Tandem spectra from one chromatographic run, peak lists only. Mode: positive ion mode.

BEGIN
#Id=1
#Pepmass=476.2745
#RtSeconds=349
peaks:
(120.964, 11) (242.789, 5) (313.274, 21) (339.292, 10) (415.183, 6) (415.223, 18) (431.146, 8) (433.169, 8) (433.230, 69) (434.235, 10)
(435.235, 7) (454.166, 5) (473.379, 5) (476.276, 100)
END

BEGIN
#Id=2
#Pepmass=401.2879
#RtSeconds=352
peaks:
(115.962, 1) (131.022, 1) (131.974, 1) (137.100, 1) (219.085, 1) (232.125, 1) (296.293, 13) (297.296, 3) (327.675, 1) (348.043, 1)
(349.215, 1) (377.991, 1) (399.359, 2) (401.287, 100)
END

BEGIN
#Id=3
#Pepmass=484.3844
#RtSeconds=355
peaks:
(85.100, 6) (87.041, 6) (89.059, 46) (133.085, 25) (177.110, 6) (221.131, 6) (239.169, 5) (273.244, 12) (313.278, 7) (327.203, 8)
(339.291, 8) (467.360, 100) (468.369, 37) (484.387, 65)
END

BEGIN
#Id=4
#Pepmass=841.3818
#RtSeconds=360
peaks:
(279.208, 13) (327.295, 7) (339.238, 7) (459.248, 10) (502.293, 11) (601.290, 7) (721.336, 8) (722.356, 9) (779.383, 11) (781.362, 15)
(782.373, 9) (783.370, 8) (839.407, 28) (841.386, 100)
END

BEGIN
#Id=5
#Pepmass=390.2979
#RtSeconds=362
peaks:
(101.056, 9) (127.077, 11) (159.084, 8) (159.116, 13) (176.144, 10) (181.122, 8) (183.108, 8) (191.139, 13) (199.177, 9) (255.162, 12)
(313.161, 9) (354.285, 11) (357.280, 14) (390.301, 100)
END

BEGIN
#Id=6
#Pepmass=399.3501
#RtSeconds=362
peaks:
(146.072, 5) (147.062, 6) (254.937, 6) (268.121, 6) (275.310, 5) (281.132, 7) (296.293, 100) (297.298, 25) (326.265, 8) (366.999, 5)
(368.012, 7) (379.312, 6) (380.369, 5) (399.356, 25)
END

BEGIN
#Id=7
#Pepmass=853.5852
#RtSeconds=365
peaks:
(89.061, 3) (117.090, 2) (217.125, 3) (221.137, 2) (326.123, 3) (437.253, 2) (454.275, 2) (513.272, 3) (536.723, 3) (567.523, 3)
(811.794, 2) (849.612, 3) (850.537, 3) (853.587, 100)
END

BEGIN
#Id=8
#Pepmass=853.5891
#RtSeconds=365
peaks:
(89.059, 4) (133.084, 5) (133.110, 3) (187.104, 4) (419.274, 3) (420.250, 3) (451.214, 4) (512.268, 4) (675.883, 3) (849.549, 3)
(849.630, 4) (850.627, 3) (851.746, 3) (853.588, 100)
END

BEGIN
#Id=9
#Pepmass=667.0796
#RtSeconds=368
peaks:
(87.045, 32) (89.059, 78) (121.066, 16) (133.086, 74) (144.077, 25) (166.089, 21) (177.112, 90) (221.138, 16) (247.209, 48) (276.158, 16)
(451.227, 17) (495.253, 16) (665.421, 53) (667.079, 100)
END

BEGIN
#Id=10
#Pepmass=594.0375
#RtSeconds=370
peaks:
(85.099, 19) (89.058, 89) (102.067, 21) (121.063, 21) (133.084, 100) (177.111, 43) (188.102, 21) (210.117, 30) (221.138, 21) (247.204, 20)
(291.231, 21) (588.357, 17) (592.385, 17) (594.032, 61)
END

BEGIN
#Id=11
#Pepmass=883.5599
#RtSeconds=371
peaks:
(89.058, 2) (133.085, 2) (221.137, 1) (227.199, 6) (228.204, 3) (683.386, 1) (879.607, 5) (880.055, 2) (880.551, 1) (880.614, 4)
(881.420, 1) (881.526, 6) (882.030, 5) (883.562, 100)
END

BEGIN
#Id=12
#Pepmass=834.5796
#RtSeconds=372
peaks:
(89.058, 10) (133.085, 14) (177.111, 4) (227.200, 95) (228.204, 13) (817.552, 6) (818.555, 2) (832.546, 9) (833.051, 7) (834.580, 100)
END

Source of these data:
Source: Homo sapiens
Acquired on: maXis
Study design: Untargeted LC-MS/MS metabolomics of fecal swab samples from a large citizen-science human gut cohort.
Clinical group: healthy
Extract: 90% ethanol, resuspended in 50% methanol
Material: feces
Project: AmericanGut3K dataset
Repository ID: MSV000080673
